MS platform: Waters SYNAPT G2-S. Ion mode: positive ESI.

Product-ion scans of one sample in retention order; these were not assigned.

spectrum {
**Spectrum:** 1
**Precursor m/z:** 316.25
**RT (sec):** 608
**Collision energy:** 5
81.56 74, 85.03 85, 144.11 59,
155.15 109, 212.21 113, 235.03 90,
257.18 172, 257.83 90, 258.82 140,
291.52 86, 316.25 999
}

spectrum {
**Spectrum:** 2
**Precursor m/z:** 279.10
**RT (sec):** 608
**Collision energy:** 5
66.27 60, 119.05 42, 153.96 78,
170.03 36, 173.06 38, 188.88 92,
201.05 440, 202.05 52, 259.17 28,
279.10 999
}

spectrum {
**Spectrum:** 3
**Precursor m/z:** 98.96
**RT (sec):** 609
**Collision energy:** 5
50.84 439, 63.36 934, 77.86 770,
83.11 639, 85.38 245, 86.62 652,
90.58 999
}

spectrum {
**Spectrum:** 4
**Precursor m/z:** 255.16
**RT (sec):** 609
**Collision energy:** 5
51.29 348, 79.80 277, 99.24 178,
108.58 161, 175.87 134, 205.72 624,
205.96 214, 209.22 134, 214.91 214,
216.92 241, 217.89 143, 238.03 268,
255.16 999
}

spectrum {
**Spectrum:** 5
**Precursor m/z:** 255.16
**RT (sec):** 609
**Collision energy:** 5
92.97 444, 115.96 416, 198.94 664,
214.92 749, 219.43 943, 255.08 999,
255.12 524, 255.16 721
}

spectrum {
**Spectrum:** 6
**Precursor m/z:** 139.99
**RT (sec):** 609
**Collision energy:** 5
57.86 999, 58.59 666, 66.80 527,
91.82 583, 96.60 416, 97.07 416,
98.96 557, 98.96 498, 99.97 860,
100.96 838, 101.40 944, 105.21 687,
109.04 749, 126.25 611, 128.07 860,
135.18 611, 139.99 944, 140.09 555
}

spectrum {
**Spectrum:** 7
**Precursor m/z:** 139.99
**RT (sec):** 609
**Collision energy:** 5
86.07 333, 98.96 715, 139.99 999
}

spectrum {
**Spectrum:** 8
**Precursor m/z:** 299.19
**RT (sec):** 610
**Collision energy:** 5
50.91 241, 52.43 225, 91.03 308,
100.75 233, 175.97 999, 178.14 316,
189.27 216, 191.20 383, 214.07 366,
226.76 233, 235.84 375, 251.15 258,
259.86 275, 260.44 216, 266.58 258,
266.83 483, 299.19 724, 299.30 291
}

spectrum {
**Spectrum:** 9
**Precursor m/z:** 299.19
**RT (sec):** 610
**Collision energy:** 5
101.12 333, 151.57 145, 167.14 282,
238.86 253, 242.83 138, 253.77 999,
262.88 109, 275.07 282, 276.97 166,
282.23 195, 282.32 166, 299.19 977
}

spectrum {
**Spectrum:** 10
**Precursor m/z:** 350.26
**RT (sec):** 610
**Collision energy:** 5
61.01 524, 63.85 508, 84.73 999,
93.21 770, 115.06 999, 169.94 459,
208.13 655, 221.67 524, 239.15 475,
248.70 753, 257.93 508, 261.46 655,
290.03 639, 301.09 573, 302.95 540,
336.30 704, 338.10 475, 350.26 730
}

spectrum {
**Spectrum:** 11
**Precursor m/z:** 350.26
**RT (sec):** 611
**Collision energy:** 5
107.62 734, 115.09 306, 147.00 591,
173.78 428, 188.43 999, 218.16 755,
267.82 530, 269.79 449, 279.49 510,
285.38 408, 287.73 734, 299.00 388,
309.03 388, 322.74 367, 343.28 367,
350.25 407, 350.26 613
}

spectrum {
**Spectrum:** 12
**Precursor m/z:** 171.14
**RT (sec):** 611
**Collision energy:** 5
57.08 404, 64.53 383, 67.11 340,
70.33 553, 71.64 765, 71.70 446,
81.97 340, 82.24 595, 86.98 404,
119.09 786, 125.61 531, 127.66 829,
130.04 829, 138.19 379, 145.45 383,
148.95 446, 150.39 510, 171.14 999
}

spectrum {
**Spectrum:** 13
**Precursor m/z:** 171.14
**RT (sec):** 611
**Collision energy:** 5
73.11 221, 77.17 288, 89.56 326,
96.74 361, 109.06 324, 125.91 175,
128.06 175, 129.03 408, 152.54 198,
162.64 338, 171.14 340, 171.14 999,
171.54 163
}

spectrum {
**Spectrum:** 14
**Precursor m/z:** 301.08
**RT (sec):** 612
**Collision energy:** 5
59.72 999, 60.16 269, 67.10 269,
80.73 299, 99.61 279, 108.06 322,
112.76 623, 133.14 376, 135.27 494,
135.44 312, 143.75 344, 159.08 376,
163.83 258, 189.21 376, 203.56 355,
206.07 290, 237.65 290, 251.43 355
}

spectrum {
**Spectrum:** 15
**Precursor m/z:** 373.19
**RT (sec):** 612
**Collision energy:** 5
51.16 755, 54.73 777, 79.44 577,
91.56 444, 126.01 458, 135.93 528,
136.57 422, 139.15 666, 173.28 422,
212.65 444, 219.92 666, 229.13 666,
230.25 999, 258.84 533, 313.22 555,
329.91 866, 330.19 444, 373.19 688
}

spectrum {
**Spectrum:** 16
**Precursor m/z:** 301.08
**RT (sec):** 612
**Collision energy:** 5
73.23 416, 73.24 999, 199.62 971,
215.07 888, 218.86 472, 227.88 555,
265.13 860, 268.09 555, 284.83 611,
290.68 666, 301.08 611, 301.19 888
}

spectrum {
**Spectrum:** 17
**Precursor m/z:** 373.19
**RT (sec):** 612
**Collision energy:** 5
119.09 302, 189.44 232, 237.08 267,
249.87 197, 311.01 372, 327.10 163,
373.19 999, 373.23 418
}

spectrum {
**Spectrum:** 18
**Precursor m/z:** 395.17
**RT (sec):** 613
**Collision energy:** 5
88.04 999, 96.72 337, 100.97 250,
120.26 391, 132.86 369, 159.66 293,
176.86 456, 199.99 250, 221.77 413,
232.66 271, 272.71 445, 280.01 326,
300.29 348, 316.52 250, 331.64 576,
332.85 510, 364.21 250, 395.17 879
}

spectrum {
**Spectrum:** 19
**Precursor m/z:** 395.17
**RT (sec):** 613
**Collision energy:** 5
152.63 214, 181.94 241, 195.08 401,
208.10 268, 239.56 321, 248.59 321,
256.85 254, 265.43 281, 282.63 254,
313.17 281, 320.67 508, 324.09 334,
357.17 722, 371.03 709, 374.51 254,
395.17 999, 395.18 753
}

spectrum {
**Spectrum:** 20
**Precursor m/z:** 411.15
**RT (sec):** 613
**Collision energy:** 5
93.07 390, 93.71 632, 109.81 586,
130.58 379, 140.11 448, 199.01 368,
212.61 356, 218.96 459, 226.93 999,
252.42 344, 256.71 368, 293.99 723,
303.20 413, 368.93 459, 377.27 505,
395.76 597, 411.13 368, 411.15 861
}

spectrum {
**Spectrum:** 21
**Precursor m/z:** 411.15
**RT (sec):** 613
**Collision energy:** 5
60.25 302, 63.14 509, 65.42 377,
79.92 754, 100.63 434, 106.08 999,
149.59 867, 184.47 264, 252.00 283,
288.90 509, 296.96 283, 349.31 264,
359.23 622, 370.94 584, 376.51 434,
396.66 452, 411.18 396, 411.32 659
}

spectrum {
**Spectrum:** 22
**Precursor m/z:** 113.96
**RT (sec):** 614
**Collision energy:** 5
55.67 565, 56.27 432, 56.35 377,
59.68 283, 60.80 452, 61.50 999,
64.23 358, 75.91 396, 82.87 433,
100.99 470, 107.80 264, 112.08 301
}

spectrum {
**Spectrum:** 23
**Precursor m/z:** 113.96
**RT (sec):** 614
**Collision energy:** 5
51.65 761, 55.19 357, 56.04 999,
56.40 285, 86.02 301, 98.96 285,
113.97 198, 113.97 270, 114.06 333
}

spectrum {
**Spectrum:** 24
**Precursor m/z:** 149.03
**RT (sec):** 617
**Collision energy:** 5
57.11 405, 65.04 281, 72.62 326,
75.87 577, 81.57 233, 94.03 999,
97.47 284, 98.17 292, 101.51 259,
107.08 258, 110.04 284, 111.51 422,
115.07 276, 120.17 224, 134.57 258,
141.42 301, 149.02 568, 149.13 215
}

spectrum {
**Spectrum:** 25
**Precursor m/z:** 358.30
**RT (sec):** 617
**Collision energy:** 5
67.01 94, 79.85 167, 84.38 89,
85.03 118, 183.16 98, 201.73 57,
305.05 212, 344.26 110, 356.45 61,
358.30 999, 358.33 73
}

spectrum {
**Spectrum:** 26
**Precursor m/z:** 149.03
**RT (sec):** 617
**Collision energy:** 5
61.68 138, 93.23 186, 121.03 66,
121.03 66, 122.03 97, 149.03 999
}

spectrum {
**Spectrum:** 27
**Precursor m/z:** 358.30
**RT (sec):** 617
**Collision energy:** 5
71.08 104, 77.46 97, 86.03 123,
89.31 123, 128.89 226, 129.85 246,
159.04 108, 238.08 97, 257.18 304,
271.17 129, 291.20 194, 315.36 239,
317.18 168, 325.76 91, 328.32 149,
358.17 129, 358.30 999
}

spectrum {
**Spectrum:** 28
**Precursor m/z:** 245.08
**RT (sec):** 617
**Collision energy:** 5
65.78 232, 67.57 380, 70.45 205,
78.53 253, 80.24 290, 101.99 271,
103.95 326, 107.05 217, 112.64 208,
122.79 235, 135.08 326, 158.35 299,
159.92 616, 171.79 308, 190.97 290,
205.16 326, 245.08 999, 245.09 277
}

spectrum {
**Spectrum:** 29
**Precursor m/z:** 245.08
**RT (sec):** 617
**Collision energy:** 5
137.02 555, 153.46 400, 170.03 311,
172.32 999, 208.10 488, 235.72 311,
245.08 533, 245.12 444, 245.19 533
}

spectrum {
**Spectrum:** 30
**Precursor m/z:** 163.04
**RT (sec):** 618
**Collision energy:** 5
59.59 195, 60.37 328, 62.59 347,
64.78 308, 69.00 349, 85.14 298,
90.06 215, 92.96 185, 97.95 185,
98.96 554, 115.30 308, 117.54 205,
125.97 420, 135.56 195, 136.79 256,
163.04 999, 163.05 246, 163.08 523
}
